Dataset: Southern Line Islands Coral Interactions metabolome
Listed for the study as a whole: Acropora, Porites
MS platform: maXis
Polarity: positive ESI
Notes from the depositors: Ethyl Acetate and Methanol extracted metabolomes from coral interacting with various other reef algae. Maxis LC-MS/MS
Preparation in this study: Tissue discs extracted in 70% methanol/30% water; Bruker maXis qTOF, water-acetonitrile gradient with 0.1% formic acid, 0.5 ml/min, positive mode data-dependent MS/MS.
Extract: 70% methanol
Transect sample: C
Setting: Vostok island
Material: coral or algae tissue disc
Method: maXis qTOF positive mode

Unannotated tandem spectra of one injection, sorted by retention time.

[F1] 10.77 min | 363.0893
mass=125.164;height=17  mass=155.143;height=21  mass=159.034;height=100  mass=163.150;height=16  mass=195.144;height=18  mass=227.051;height=41  mass=233.216;height=17  mass=248.149;height=18  mass=276.301;height=18  mass=277.262;height=16  mass=318.315;height=19  mass=361.321;height=24  mass=361.393;height=84  mass=361.431;height=81

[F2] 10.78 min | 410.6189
mass=91.015;height=68  mass=107.131;height=59  mass=137.159;height=70  mass=149.194;height=100  mass=161.183;height=61  mass=172.060;height=71  mass=181.164;height=62  mass=189.214;height=72  mass=241.194;height=65  mass=261.258;height=67  mass=291.285;height=59  mass=299.320;height=70  mass=371.197;height=62  mass=376.303;height=71

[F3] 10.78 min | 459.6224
mass=91.022;height=52  mass=124.022;height=66  mass=133.123;height=100  mass=152.147;height=52  mass=189.171;height=77  mass=193.169;height=60  mass=223.205;height=61  mass=249.288;height=87  mass=275.244;height=83  mass=287.252;height=52  mass=331.220;height=51  mass=389.369;height=49  mass=404.449;height=55  mass=427.901;height=51

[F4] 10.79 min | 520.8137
mass=111.087;height=36  mass=205.074;height=35  mass=307.350;height=37  mass=320.324;height=51  mass=334.396;height=35  mass=369.375;height=35  mass=391.471;height=38  mass=478.738;height=35  mass=481.451;height=46  mass=482.466;height=37  mass=518.563;height=51  mass=518.631;height=51  mass=518.688;height=43  mass=518.796;height=100

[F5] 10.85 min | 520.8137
mass=125.161;height=51  mass=131.148;height=71  mass=133.960;height=61  mass=223.228;height=67  mass=250.208;height=59  mass=263.319;height=53  mass=306.163;height=53  mass=429.515;height=60  mass=481.449;height=70  mass=517.604;height=70  mass=518.573;height=65  mass=518.613;height=100  mass=518.652;height=53  mass=518.788;height=97

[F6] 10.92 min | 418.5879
mass=125.149;height=52  mass=159.182;height=59  mass=165.126;height=59  mass=179.184;height=55  mass=218.025;height=61  mass=293.263;height=100  mass=307.289;height=53  mass=333.318;height=52  mass=349.395;height=51  mass=359.341;height=56  mass=359.410;height=51  mass=370.422;height=59  mass=371.434;height=51  mass=399.465;height=52

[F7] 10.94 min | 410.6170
mass=98.135;height=85  mass=119.992;height=85  mass=124.135;height=80  mass=126.079;height=83  mass=137.156;height=72  mass=166.174;height=98  mass=177.162;height=87  mass=181.159;height=89  mass=235.233;height=83  mass=273.232;height=100  mass=292.292;height=74  mass=330.203;height=76  mass=332.770;height=78  mass=345.383;height=78

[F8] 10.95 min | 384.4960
mass=123.094;height=78  mass=147.151;height=78  mass=179.190;height=86  mass=208.193;height=73  mass=209.168;height=98  mass=225.181;height=88  mass=243.248;height=98  mass=255.223;height=82  mass=255.262;height=80  mass=287.273;height=78  mass=320.360;height=78  mass=323.288;height=75  mass=330.409;height=100  mass=349.350;height=86

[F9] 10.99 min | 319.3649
mass=100.949;height=61  mass=122.084;height=47  mass=123.093;height=38  mass=158.099;height=39  mass=219.200;height=52  mass=233.218;height=39  mass=253.242;height=48  mass=259.204;height=41  mass=261.278;height=38  mass=273.140;height=43  mass=275.273;height=37  mass=277.135;height=38  mass=317.328;height=38  mass=319.367;height=100

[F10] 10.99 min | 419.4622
mass=136.168;height=12  mass=165.200;height=12  mass=176.181;height=12  mass=191.147;height=12  mass=218.143;height=12  mass=274.270;height=14  mass=293.255;height=16  mass=317.349;height=12  mass=359.383;height=12  mass=363.377;height=12  mass=375.426;height=11  mass=384.705;height=13  mass=417.472;height=34  mass=419.459;height=100

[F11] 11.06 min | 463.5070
mass=94.109;height=35  mass=159.034;height=60  mass=171.145;height=34  mass=221.257;height=34  mass=242.221;height=35  mass=293.269;height=65  mass=335.347;height=33  mass=337.321;height=39  mass=345.322;height=33  mass=393.407;height=46  mass=400.194;height=33  mass=445.505;height=38  mass=461.462;height=100  mass=461.495;height=36

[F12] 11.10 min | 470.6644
mass=75.104;height=22  mass=95.126;height=16  mass=116.104;height=34  mass=116.122;height=100  mass=117.126;height=29  mass=133.048;height=16  mass=172.195;height=38  mass=174.175;height=17  mass=203.202;height=17  mass=286.145;height=26  mass=359.420;height=17  mass=467.760;height=32  mass=468.032;height=26  mass=468.757;height=36

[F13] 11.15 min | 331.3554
mass=105.127;height=31  mass=108.018;height=22  mass=121.117;height=20  mass=147.184;height=19  mass=152.176;height=20  mass=184.195;height=19  mass=191.105;height=20  mass=213.235;height=24  mass=243.158;height=21  mass=273.289;height=60  mass=287.284;height=20  mass=316.326;height=19  mass=329.342;height=19  mass=331.360;height=100

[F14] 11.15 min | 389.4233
mass=105.122;height=58  mass=121.039;height=55  mass=123.139;height=55  mass=178.210;height=66  mass=192.156;height=58  mass=249.311;height=61  mass=250.224;height=57  mass=253.227;height=58  mass=268.287;height=63  mass=269.783;height=62  mass=315.279;height=72  mass=331.338;height=63  mass=365.239;height=61  mass=387.405;height=100

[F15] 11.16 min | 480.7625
mass=62.017;height=12  mass=109.115;height=12  mass=137.119;height=13  mass=139.135;height=14  mass=157.030;height=13  mass=215.226;height=12  mass=216.099;height=14  mass=221.226;height=15  mass=283.273;height=13  mass=354.373;height=13  mass=477.530;height=16  mass=478.547;height=14  mass=478.568;height=12  mass=480.769;height=100

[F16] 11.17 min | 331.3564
mass=102.138;height=63  mass=109.115;height=100  mass=137.157;height=71  mass=158.162;height=92  mass=176.948;height=76  mass=200.204;height=92  mass=204.195;height=66  mass=213.201;height=50  mass=252.886;height=82  mass=256.275;height=50  mass=259.275;height=63  mass=273.270;height=53  mass=274.278;height=69  mass=280.147;height=63

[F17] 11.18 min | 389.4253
mass=139.963;height=80  mass=149.087;height=75  mass=187.191;height=69  mass=207.190;height=69  mass=228.164;height=72  mass=289.354;height=69  mass=296.309;height=73  mass=303.378;height=78  mass=305.284;height=75  mass=313.342;height=69  mass=329.314;height=81  mass=352.089;height=75  mass=387.324;height=70  mass=387.424;height=100

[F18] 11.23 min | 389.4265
mass=99.124;height=8  mass=179.073;height=11  mass=219.955;height=7  mass=225.203;height=8  mass=243.202;height=8  mass=249.221;height=9  mass=263.250;height=11  mass=299.291;height=14  mass=302.304;height=8  mass=321.313;height=8  mass=347.338;height=8  mass=387.394;height=8  mass=387.421;height=11  mass=389.426;height=100

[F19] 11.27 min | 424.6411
mass=121.119;height=62  mass=124.148;height=61  mass=163.152;height=66  mass=177.168;height=59  mass=179.193;height=74  mass=219.197;height=54  mass=221.149;height=54  mass=237.260;height=55  mass=251.239;height=100  mass=267.242;height=68  mass=287.224;height=57  mass=291.294;height=58  mass=309.307;height=70  mass=400.925;height=55

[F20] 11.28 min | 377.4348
mass=110.111;height=29  mass=163.198;height=30  mass=175.073;height=36  mass=177.208;height=29  mass=237.211;height=29  mass=267.236;height=36  mass=280.217;height=33  mass=293.308;height=33  mass=319.329;height=29  mass=321.321;height=29  mass=353.430;height=34  mass=360.421;height=36  mass=363.295;height=38  mass=375.414;height=100

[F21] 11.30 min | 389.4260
mass=165.207;height=58  mass=166.162;height=53  mass=175.201;height=53  mass=190.186;height=55  mass=251.242;height=58  mass=285.199;height=60  mass=289.304;height=88  mass=295.328;height=52  mass=320.375;height=56  mass=321.287;height=58  mass=341.368;height=55  mass=387.372;height=53  mass=387.415;height=100  mass=387.474;height=73

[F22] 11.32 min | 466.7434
mass=163.185;height=76  mass=181.174;height=74  mass=193.246;height=56  mass=227.063;height=65  mass=229.267;height=56  mass=237.268;height=63  mass=249.226;height=90  mass=290.328;height=64  mass=292.343;height=70  mass=334.366;height=74  mass=378.369;height=65  mass=399.371;height=87  mass=449.439;height=62  mass=464.528;height=100

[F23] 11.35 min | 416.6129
mass=99.090;height=62  mass=107.137;height=67  mass=207.197;height=100  mass=210.181;height=57  mass=221.187;height=58  mass=268.251;height=62  mass=270.309;height=57  mass=281.093;height=54  mass=329.369;height=61  mass=347.371;height=65  mass=347.428;height=63  mass=351.385;height=57  mass=355.438;height=82  mass=384.140;height=58

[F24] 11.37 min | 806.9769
mass=159.037;height=42  mass=175.223;height=25  mass=186.212;height=25  mass=227.059;height=70  mass=228.060;height=35  mass=363.107;height=31  mass=425.959;height=25  mass=494.798;height=26  mass=508.818;height=70  mass=522.838;height=100  mass=523.848;height=64  mass=535.397;height=25  mass=536.831;height=26  mass=557.709;height=33

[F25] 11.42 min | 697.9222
mass=159.035;height=36  mass=227.054;height=100  mass=253.190;height=19  mass=267.234;height=17  mass=295.086;height=27  mass=309.326;height=19  mass=363.094;height=43  mass=612.831;height=18  mass=667.759;height=18  mass=694.760;height=28  mass=695.782;height=21  mass=695.852;height=35  mass=695.945;height=36  mass=697.927;height=22

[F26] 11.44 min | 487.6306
mass=185.215;height=75  mass=189.068;height=77  mass=255.215;height=85  mass=263.314;height=80  mass=277.310;height=83  mass=285.242;height=77  mass=287.299;height=75  mass=308.367;height=80  mass=346.168;height=75  mass=350.399;height=85  mass=355.320;height=78  mass=357.394;height=100  mass=375.438;height=85  mass=385.361;height=82

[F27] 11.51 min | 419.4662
mass=105.117;height=40  mass=139.141;height=26  mass=191.156;height=31  mass=203.210;height=27  mass=207.199;height=28  mass=217.146;height=26  mass=249.260;height=25  mass=265.237;height=27  mass=284.023;height=27  mass=293.276;height=28  mass=348.372;height=26  mass=373.417;height=24  mass=417.459;height=87  mass=417.494;height=100

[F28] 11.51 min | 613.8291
mass=117.140;height=22  mass=137.162;height=20  mass=205.141;height=24  mass=208.212;height=20  mass=277.085;height=21  mass=286.181;height=21  mass=356.241;height=40  mass=357.245;height=24  mass=437.084;height=19  mass=568.562;height=20  mass=611.661;height=29  mass=611.745;height=26  mass=611.824;height=100  mass=612.195;height=28

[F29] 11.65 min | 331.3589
mass=234.193;height=10  mass=247.274;height=10  mass=250.253;height=9  mass=273.303;height=5  mass=329.359;height=11  mass=331.356;height=100

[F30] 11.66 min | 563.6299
mass=119.060;height=12  mass=159.034;height=34  mass=206.177;height=12  mass=227.051;height=100  mass=228.057;height=11  mass=289.302;height=12  mass=391.344;height=12  mass=494.603;height=11  mass=499.587;height=12  mass=520.811;height=10  mass=560.811;height=16  mass=561.585;height=18  mass=561.682;height=11  mass=563.630;height=96

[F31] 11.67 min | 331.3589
mass=102.102;height=17  mass=150.187;height=17  mass=151.179;height=15  mass=158.177;height=12  mass=177.191;height=6  mass=215.850;height=9  mass=275.283;height=11  mass=289.199;height=11  mass=295.266;height=13  mass=314.314;height=12  mass=329.332;height=11  mass=331.361;height=100

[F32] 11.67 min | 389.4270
mass=129.087;height=8  mass=150.131;height=9  mass=189.067;height=9  mass=198.980;height=8  mass=253.250;height=10  mass=287.324;height=8  mass=293.303;height=10  mass=319.334;height=8  mass=331.296;height=9  mass=335.335;height=8  mass=387.385;height=8  mass=387.413;height=9  mass=387.478;height=12  mass=389.428;height=100

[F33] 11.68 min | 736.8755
mass=117.138;height=51  mass=139.075;height=61  mass=227.053;height=100  mass=243.032;height=53  mass=301.348;height=57  mass=497.066;height=65  mass=499.145;height=70  mass=522.823;height=80  mass=527.669;height=61  mass=613.836;height=56  mass=632.614;height=53  mass=639.788;height=56  mass=659.937;height=52  mass=663.758;height=68

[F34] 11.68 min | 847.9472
mass=171.181;height=15  mass=185.199;height=100  mass=186.199;height=16  mass=187.180;height=17  mass=187.208;height=15  mass=189.225;height=15  mass=431.107;height=17  mass=448.133;height=16  mass=522.831;height=25  mass=523.841;height=22  mass=663.778;height=18  mass=685.753;height=39  mass=686.745;height=46  mass=756.074;height=16

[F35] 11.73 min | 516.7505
mass=95.107;height=57  mass=108.017;height=88  mass=159.032;height=99  mass=176.041;height=57  mass=195.189;height=66  mass=195.230;height=66  mass=217.024;height=60  mass=234.829;height=59  mass=296.208;height=71  mass=341.216;height=67  mass=419.432;height=60  mass=502.797;height=67  mass=513.581;height=62  mass=514.754;height=100

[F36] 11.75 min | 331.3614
mass=106.135;height=11  mass=109.148;height=14  mass=119.136;height=15  mass=197.199;height=12  mass=207.201;height=11  mass=211.194;height=11  mass=222.228;height=14  mass=256.876;height=15  mass=261.237;height=11  mass=263.232;height=14  mass=316.382;height=11  mass=329.289;height=12  mass=329.346;height=13  mass=331.357;height=100

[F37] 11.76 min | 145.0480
mass=91.092;height=38  mass=104.001;height=100  mass=104.094;height=37  mass=106.000;height=71  mass=115.055;height=22  mass=122.019;height=51  mass=124.022;height=29  mass=132.021;height=64  mass=134.021;height=70

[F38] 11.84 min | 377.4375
mass=121.120;height=44  mass=125.104;height=47  mass=191.185;height=41  mass=197.036;height=54  mass=203.245;height=59  mass=223.199;height=48  mass=248.287;height=44  mass=263.288;height=50  mass=315.374;height=46  mass=317.357;height=43  mass=331.373;height=42  mass=375.345;height=67  mass=375.395;height=82  mass=377.433;height=100

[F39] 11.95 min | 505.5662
mass=189.130;height=41  mass=207.183;height=56  mass=226.276;height=55  mass=238.214;height=41  mass=277.285;height=52  mass=291.297;height=51  mass=349.418;height=43  mass=371.315;height=67  mass=444.531;height=50  mass=457.536;height=59  mass=464.545;height=47  mass=502.762;height=48  mass=503.491;height=100  mass=503.540;height=92

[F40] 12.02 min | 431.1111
mass=121.157;height=12  mass=159.034;height=100  mass=227.049;height=69  mass=235.193;height=18  mass=243.256;height=12  mass=249.265;height=13  mass=265.245;height=12  mass=277.309;height=13  mass=315.375;height=12  mass=373.361;height=18  mass=428.404;height=13  mass=429.441;height=20  mass=429.483;height=28  mass=429.519;height=31

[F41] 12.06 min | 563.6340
mass=121.118;height=5  mass=159.036;height=16  mass=226.851;height=6  mass=227.054;height=100  mass=251.270;height=5  mass=277.305;height=5  mass=357.368;height=5  mass=361.362;height=5  mass=438.492;height=6  mass=560.632;height=5  mass=561.626;height=15  mass=561.666;height=7  mass=561.704;height=11  mass=563.640;height=54

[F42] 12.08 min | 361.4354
mass=138.124;height=20  mass=159.036;height=100  mass=179.143;height=21  mass=179.227;height=23  mass=207.202;height=22  mass=207.230;height=22  mass=215.225;height=20  mass=227.053;height=20  mass=233.223;height=27  mass=263.295;height=20  mass=273.267;height=21  mass=305.345;height=21  mass=347.376;height=24  mass=359.429;height=20

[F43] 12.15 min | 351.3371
mass=123.098;height=51  mass=129.147;height=41  mass=141.177;height=49  mass=186.201;height=36  mass=232.750;height=49  mass=241.139;height=36  mass=243.282;height=44  mass=278.336;height=44  mass=279.247;height=38  mass=292.292;height=36  mass=293.268;height=50  mass=295.280;height=37  mass=349.328;height=40  mass=349.352;height=100

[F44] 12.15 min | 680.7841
mass=159.031;height=60  mass=223.190;height=54  mass=227.050;height=95  mass=239.205;height=55  mass=271.090;height=45  mass=331.340;height=44  mass=341.164;height=55  mass=359.187;height=55  mass=429.283;height=100  mass=551.572;height=80  mass=607.474;height=43  mass=607.659;height=89  mass=608.659;height=44  mass=663.743;height=78

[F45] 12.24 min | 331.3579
mass=107.133;height=11  mass=121.085;height=9  mass=121.118;height=12  mass=150.160;height=8  mass=163.178;height=8  mass=166.023;height=9  mass=179.150;height=9  mass=179.174;height=10  mass=184.193;height=10  mass=212.245;height=10  mass=229.212;height=10  mass=252.888;height=10  mass=273.269;height=9  mass=331.358;height=100

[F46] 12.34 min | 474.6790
mass=116.104;height=39  mass=172.194;height=63  mass=173.201;height=51  mass=181.167;height=42  mass=205.174;height=39  mass=291.285;height=38  mass=332.348;height=43  mass=354.904;height=55  mass=362.395;height=38  mass=402.414;height=38  mass=415.427;height=50  mass=417.442;height=40  mass=471.516;height=58  mass=474.682;height=100

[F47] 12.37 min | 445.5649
mass=125.147;height=49  mass=159.040;height=50  mass=267.157;height=51  mass=296.294;height=54  mass=309.285;height=66  mass=317.328;height=51  mass=353.395;height=50  mass=373.401;height=57  mass=378.352;height=56  mass=384.432;height=100  mass=387.407;height=50  mass=400.424;height=54  mass=412.430;height=48  mass=443.501;height=52

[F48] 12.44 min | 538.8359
mass=121.141;height=27  mass=166.119;height=25  mass=201.044;height=22  mass=227.056;height=27  mass=359.271;height=23  mass=364.344;height=24  mass=401.344;height=26  mass=473.651;height=27  mass=479.582;height=23  mass=482.755;height=28  mass=492.790;height=25  mass=535.549;height=23  mass=536.824;height=100  mass=538.842;height=96

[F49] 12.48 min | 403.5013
mass=193.164;height=51  mass=233.224;height=51  mass=277.305;height=87  mass=289.279;height=49  mass=293.269;height=53  mass=303.302;height=57  mass=331.357;height=81  mass=333.300;height=49  mass=333.354;height=52  mass=343.364;height=100  mass=345.392;height=53  mass=357.384;height=57  mass=401.445;height=75  mass=403.496;height=98

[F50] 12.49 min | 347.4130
mass=123.133;height=43  mass=128.169;height=58  mass=165.147;height=45  mass=173.185;height=55  mass=173.208;height=47  mass=179.192;height=46  mass=233.178;height=47  mass=259.242;height=88  mass=277.272;height=43  mass=288.250;height=43  mass=289.273;height=100  mass=291.289;height=91  mass=329.337;height=48  mass=345.359;height=76

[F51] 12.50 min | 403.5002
mass=198.213;height=69  mass=206.183;height=69  mass=207.225;height=72  mass=221.217;height=78  mass=230.210;height=68  mass=240.303;height=63  mass=273.287;height=100  mass=276.286;height=65  mass=289.255;height=74  mass=304.321;height=63  mass=335.337;height=99  mass=337.281;height=69  mass=345.420;height=66  mass=347.294;height=94

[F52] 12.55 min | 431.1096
mass=54.072;height=11  mass=145.105;height=11  mass=159.031;height=100  mass=160.038;height=14  mass=219.234;height=11  mass=227.047;height=21  mass=255.266;height=13  mass=302.324;height=11  mass=331.292;height=13  mass=373.413;height=10  mass=401.369;height=14  mass=429.403;height=12  mass=429.448;height=11  mass=429.498;height=13

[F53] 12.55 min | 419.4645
mass=182.164;height=51  mass=210.135;height=53  mass=219.163;height=57  mass=231.235;height=46  mass=232.281;height=49  mass=235.135;height=51  mass=264.264;height=53  mass=275.239;height=57  mass=279.285;height=58  mass=281.204;height=51  mass=293.315;height=56  mass=368.258;height=52  mass=417.440;height=100  mass=417.483;height=97

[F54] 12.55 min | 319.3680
mass=115.090;height=53  mass=121.157;height=51  mass=141.188;height=42  mass=149.198;height=70  mass=164.998;height=65  mass=193.163;height=49  mass=205.139;height=49  mass=239.169;height=48  mass=249.247;height=43  mass=261.186;height=61  mass=276.253;height=64  mass=279.291;height=47  mass=317.302;height=62  mass=317.337;height=100

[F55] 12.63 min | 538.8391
mass=137.154;height=49  mass=163.138;height=55  mass=181.153;height=82  mass=193.166;height=51  mass=233.236;height=51  mass=239.225;height=49  mass=253.189;height=55  mass=275.272;height=51  mass=281.289;height=53  mass=304.948;height=59  mass=337.954;height=72  mass=495.464;height=77  mass=536.796;height=59  mass=536.847;height=100

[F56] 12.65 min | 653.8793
mass=106.997;height=29  mass=123.095;height=34  mass=159.034;height=48  mass=196.155;height=30  mass=227.050;height=100  mass=243.037;height=45  mass=301.341;height=42  mass=306.881;height=33  mass=352.351;height=30  mass=483.398;height=31  mass=564.530;height=31  mass=621.090;height=31  mass=651.515;height=36  mass=651.844;height=37

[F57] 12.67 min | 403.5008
mass=135.075;height=51  mass=147.194;height=48  mass=151.179;height=53  mass=196.200;height=52  mass=199.095;height=51  mass=206.080;height=71  mass=261.302;height=52  mass=275.288;height=53  mass=287.259;height=49  mass=317.353;height=51  mass=345.370;height=67  mass=387.354;height=62  mass=401.394;height=66  mass=401.495;height=100

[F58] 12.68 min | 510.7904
mass=172.200;height=9  mass=218.203;height=7  mass=225.257;height=6  mass=227.068;height=6  mass=243.048;height=6  mass=309.319;height=6  mass=373.413;height=7  mass=375.312;height=9  mass=452.499;height=6  mass=464.740;height=16  mass=507.581;height=10  mass=508.571;height=19  mass=508.673;height=9  mass=508.829;height=100

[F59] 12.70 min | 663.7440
mass=227.059;height=100  mass=247.945;height=46  mass=295.078;height=42  mass=295.831;height=41  mass=345.329;height=44  mass=351.418;height=67  mass=363.090;height=57  mass=394.461;height=46  mass=421.078;height=39  mass=438.483;height=42  mass=461.266;height=51  mass=495.329;height=50  mass=661.429;height=46  mass=663.743;height=56

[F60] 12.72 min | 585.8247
mass=193.119;height=19  mass=227.047;height=76  mass=235.234;height=31  mass=244.045;height=25  mass=312.267;height=19  mass=385.441;height=35  mass=460.340;height=21  mass=487.595;height=19  mass=582.883;height=19  mass=583.630;height=37  mass=583.713;height=27  mass=583.720;height=27  mass=583.806;height=70  mass=585.821;height=100

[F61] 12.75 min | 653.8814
mass=166.199;height=44  mass=227.055;height=100  mass=244.054;height=83  mass=251.242;height=49  mass=263.241;height=49  mass=264.298;height=50  mass=311.146;height=42  mass=319.257;height=54  mass=333.347;height=43  mass=346.373;height=48  mass=355.204;height=49  mass=475.022;height=50  mass=521.529;height=54  mass=562.657;height=43

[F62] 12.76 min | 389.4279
mass=164.164;height=56  mass=179.089;height=53  mass=186.145;height=56  mass=187.023;height=61  mass=215.173;height=61  mass=217.204;height=65  mass=225.176;height=59  mass=237.227;height=62  mass=251.218;height=68  mass=261.272;height=100  mass=261.306;height=85  mass=303.377;height=55  mass=360.929;height=56  mass=387.425;height=80

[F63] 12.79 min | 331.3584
mass=119.141;height=24  mass=133.127;height=14  mass=137.163;height=15  mass=161.162;height=13  mass=245.226;height=10  mass=252.856;height=12  mass=252.888;height=9  mass=257.240;height=16  mass=263.245;height=13  mass=271.292;height=11  mass=275.290;height=14  mass=276.288;height=11  mass=329.353;height=22  mass=331.362;height=100

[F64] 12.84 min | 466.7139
mass=116.109;height=35  mass=227.066;height=55  mass=261.157;height=36  mass=277.313;height=38  mass=287.235;height=36  mass=335.311;height=36  mass=335.388;height=48  mass=347.407;height=38  mass=360.434;height=39  mass=363.403;height=38  mass=375.458;height=36  mass=379.736;height=43  mass=386.308;height=38  mass=464.540;height=100

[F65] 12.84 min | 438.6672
mass=95.130;height=52  mass=173.137;height=67  mass=180.158;height=58  mass=193.174;height=53  mass=217.199;height=75  mass=237.233;height=79  mass=254.230;height=100  mass=273.297;height=51  mass=295.943;height=59  mass=297.280;height=61  mass=301.327;height=53  mass=309.312;height=53  mass=349.402;height=52  mass=355.392;height=65

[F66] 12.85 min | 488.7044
mass=151.110;height=70  mass=159.039;height=100  mass=167.142;height=62  mass=173.221;height=70  mass=235.243;height=77  mass=251.250;height=64  mass=267.230;height=71  mass=301.993;height=71  mass=305.327;height=69  mass=323.273;height=63  mass=337.403;height=63  mass=372.433;height=73  mass=383.352;height=62  mass=403.374;height=67

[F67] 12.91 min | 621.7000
mass=193.159;height=13  mass=217.009;height=14  mass=227.052;height=49  mass=287.331;height=12  mass=293.265;height=12  mass=322.390;height=14  mass=387.367;height=15  mass=520.803;height=20  mass=522.823;height=13  mass=619.617;height=20  mass=619.681;height=24  mass=619.787;height=15  mass=619.828;height=17  mass=621.692;height=100

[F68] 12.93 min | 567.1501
mass=159.035;height=39  mass=211.203;height=5  mass=217.040;height=5  mass=227.051;height=100  mass=228.060;height=6  mass=255.236;height=5  mass=405.450;height=5  mass=407.417;height=7  mass=510.782;height=6  mass=548.813;height=6  mass=549.668;height=5  mass=564.631;height=10  mass=564.862;height=8  mass=565.586;height=8

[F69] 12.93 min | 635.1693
mass=159.033;height=17  mass=227.052;height=100  mass=228.054;height=11  mass=229.057;height=6  mass=295.070;height=6  mass=295.103;height=5  mass=343.368;height=6  mass=351.366;height=6  mass=363.091;height=16  mass=389.310;height=5  mass=522.842;height=6  mass=571.766;height=6  mass=631.740;height=6  mass=631.787;height=6

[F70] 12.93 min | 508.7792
mass=116.019;height=8  mass=123.097;height=7  mass=137.160;height=7  mass=165.159;height=9  mass=305.307;height=7  mass=371.324;height=12  mass=381.359;height=8  mass=421.449;height=7  mass=464.726;height=8  mass=464.754;height=11  mass=505.569;height=9  mass=506.562;height=10  mass=506.757;height=16  mass=508.774;height=100

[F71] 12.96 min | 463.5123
mass=165.133;height=17  mass=175.023;height=14  mass=219.276;height=14  mass=243.185;height=15  mass=317.356;height=26  mass=331.372;height=13  mass=403.405;height=18  mass=403.466;height=18  mass=432.690;height=13  mass=461.447;height=15  mass=461.484;height=36  mass=461.530;height=21  mass=461.564;height=35  mass=463.516;height=100

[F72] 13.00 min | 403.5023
mass=175.178;height=60  mass=202.217;height=62  mass=219.208;height=71  mass=219.235;height=58  mass=269.194;height=54  mass=277.270;height=58  mass=331.366;height=100  mass=347.301;height=57  mass=349.324;height=63  mass=377.671;height=62  mass=385.365;height=58  mass=387.392;height=57  mass=401.447;height=63  mass=401.488;height=68

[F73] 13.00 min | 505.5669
mass=135.145;height=13  mass=140.107;height=12  mass=144.141;height=16  mass=159.034;height=13  mass=217.018;height=15  mass=227.062;height=13  mass=277.301;height=12  mass=319.392;height=12  mass=335.341;height=14  mass=390.053;height=14  mass=502.611;height=13  mass=503.554;height=36  mass=503.589;height=31  mass=505.564;height=100

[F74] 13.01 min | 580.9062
mass=113.117;height=32  mass=159.034;height=74  mass=218.155;height=32  mass=227.052;height=78  mass=244.054;height=38  mass=278.313;height=31  mass=295.073;height=32  mass=463.521;height=32  mass=492.774;height=100  mass=510.805;height=45  mass=521.554;height=32  mass=524.819;height=37  mass=578.636;height=34  mass=580.914;height=35

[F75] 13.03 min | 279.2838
mass=135.166;height=29  mass=152.030;height=34  mass=170.049;height=44  mass=171.176;height=29  mass=182.047;height=100  mass=182.168;height=42  mass=184.188;height=30  mass=198.220;height=32  mass=210.223;height=48  mass=222.219;height=31  mass=248.219;height=36  mass=251.286;height=29  mass=256.175;height=42  mass=262.299;height=40

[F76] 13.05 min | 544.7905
mass=123.098;height=62  mass=149.162;height=66  mass=183.141;height=62  mass=221.211;height=67  mass=227.055;height=66  mass=259.136;height=96  mass=358.276;height=78  mass=385.444;height=63  mass=475.555;height=63  mass=485.516;height=66  mass=518.592;height=86  mass=530.627;height=68  mass=541.630;height=100  mass=542.096;height=68

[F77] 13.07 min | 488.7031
mass=159.036;height=81  mass=217.017;height=32  mass=227.053;height=100  mass=230.106;height=38  mass=265.195;height=37  mass=277.301;height=32  mass=302.123;height=32  mass=309.323;height=39  mass=313.334;height=35  mass=401.495;height=32  mass=418.406;height=34  mass=423.429;height=49  mass=469.476;height=34  mass=488.703;height=73

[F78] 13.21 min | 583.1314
mass=153.992;height=70  mass=155.175;height=55  mass=159.035;height=73  mass=203.228;height=65  mass=227.055;height=85  mass=243.037;height=95  mass=245.033;height=59  mass=249.192;height=60  mass=261.262;height=60  mass=289.051;height=100  mass=445.008;height=56  mass=453.493;height=69  mass=455.453;height=59  mass=550.578;height=61

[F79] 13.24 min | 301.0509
mass=95.960;height=35  mass=144.974;height=35  mass=158.999;height=63  mass=162.997;height=100  mass=167.027;height=38  mass=173.124;height=37  mass=188.077;height=34  mass=190.997;height=34  mass=191.029;height=34  mass=196.953;height=38  mass=211.046;height=39  mass=219.035;height=34  mass=234.176;height=36  mass=286.994;height=34

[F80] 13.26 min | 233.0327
mass=48.904;height=39  mass=111.966;height=44  mass=112.086;height=41  mass=140.980;height=43  mass=141.053;height=44  mass=147.018;height=49  mass=158.997;height=100  mass=160.910;height=42  mass=171.002;height=41  mass=184.940;height=42  mass=187.965;height=47  mass=200.996;height=44  mass=205.185;height=44  mass=212.110;height=42

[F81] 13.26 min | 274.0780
mass=135.961;height=26  mass=140.980;height=37  mass=141.977;height=22  mass=154.130;height=24  mass=156.960;height=29  mass=158.997;height=100  mass=171.005;height=24  mass=172.204;height=26  mass=174.980;height=24  mass=183.036;height=26  mass=185.208;height=23  mass=215.011;height=36  mass=217.212;height=22  mass=233.031;height=31

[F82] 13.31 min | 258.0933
mass=133.984;height=27  mass=140.978;height=26  mass=143.122;height=29  mass=157.087;height=33  mass=159.000;height=38  mass=159.105;height=29  mass=164.970;height=34  mass=173.012;height=29  mass=177.014;height=49  mass=187.071;height=27  mass=205.025;height=26  mass=208.147;height=30  mass=215.013;height=100  mass=218.049;height=32

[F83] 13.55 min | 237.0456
mass=129.130;height=53  mass=136.982;height=100  mass=138.032;height=53  mass=149.113;height=58  mass=167.987;height=76  mass=170.091;height=54  mass=183.011;height=55  mass=183.990;height=73  mass=184.220;height=59  mass=184.989;height=55  mass=188.112;height=57  mass=196.011;height=54  mass=202.009;height=62  mass=213.050;height=57

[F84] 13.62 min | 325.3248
mass=119.137;height=33  mass=167.037;height=55  mass=174.994;height=49  mass=210.968;height=33  mass=224.232;height=34  mass=227.985;height=100  mass=229.925;height=37  mass=245.227;height=40  mass=246.003;height=38  mass=248.012;height=46  mass=255.277;height=42  mass=262.035;height=48  mass=264.019;height=43  mass=266.006;height=37

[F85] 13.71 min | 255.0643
mass=99.024;height=46  mass=121.008;height=37  mass=149.186;height=39  mass=153.015;height=38  mass=169.002;height=41  mass=182.006;height=41  mass=183.994;height=42  mass=186.004;height=68  mass=195.985;height=39  mass=196.010;height=39  mass=217.041;height=44  mass=235.058;height=100  mass=236.059;height=37  mass=251.017;height=41

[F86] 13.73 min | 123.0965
mass=102.056;height=100  mass=102.995;height=96  mass=106.115;height=55  mass=107.116;height=71  mass=109.097;height=51

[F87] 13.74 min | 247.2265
mass=103.096;height=34  mass=135.110;height=100  mass=141.013;height=46  mass=156.958;height=34  mass=167.985;height=27  mass=175.061;height=73  mass=176.967;height=40  mass=187.147;height=38  mass=191.031;height=32  mass=192.967;height=25  mass=205.930;height=34  mass=209.041;height=22  mass=217.236;height=35  mass=223.988;height=38

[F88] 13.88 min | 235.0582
mass=135.004;height=43  mass=144.012;height=38  mass=151.035;height=100  mass=164.991;height=46  mass=167.035;height=60  mass=181.212;height=50  mass=183.993;height=63  mass=189.132;height=39  mass=190.220;height=47  mass=193.191;height=42  mass=199.018;height=86  mass=217.021;height=42  mass=219.041;height=39  mass=235.061;height=66

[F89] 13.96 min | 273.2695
mass=114.012;height=41  mass=135.002;height=53  mass=147.995;height=55  mass=153.023;height=44  mass=160.988;height=65  mass=162.167;height=38  mass=171.038;height=40  mass=174.008;height=100  mass=190.089;height=42  mass=191.034;height=45  mass=217.040;height=58  mass=217.127;height=47  mass=235.055;height=41  mass=259.008;height=42

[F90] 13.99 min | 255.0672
mass=101.994;height=25  mass=125.987;height=22  mass=126.014;height=24  mass=143.001;height=21  mass=150.168;height=21  mass=165.994;height=21  mass=166.166;height=25  mass=168.995;height=26  mass=186.008;height=23  mass=199.010;height=55  mass=201.017;height=26  mass=209.980;height=22  mass=217.039;height=100  mass=235.056;height=44
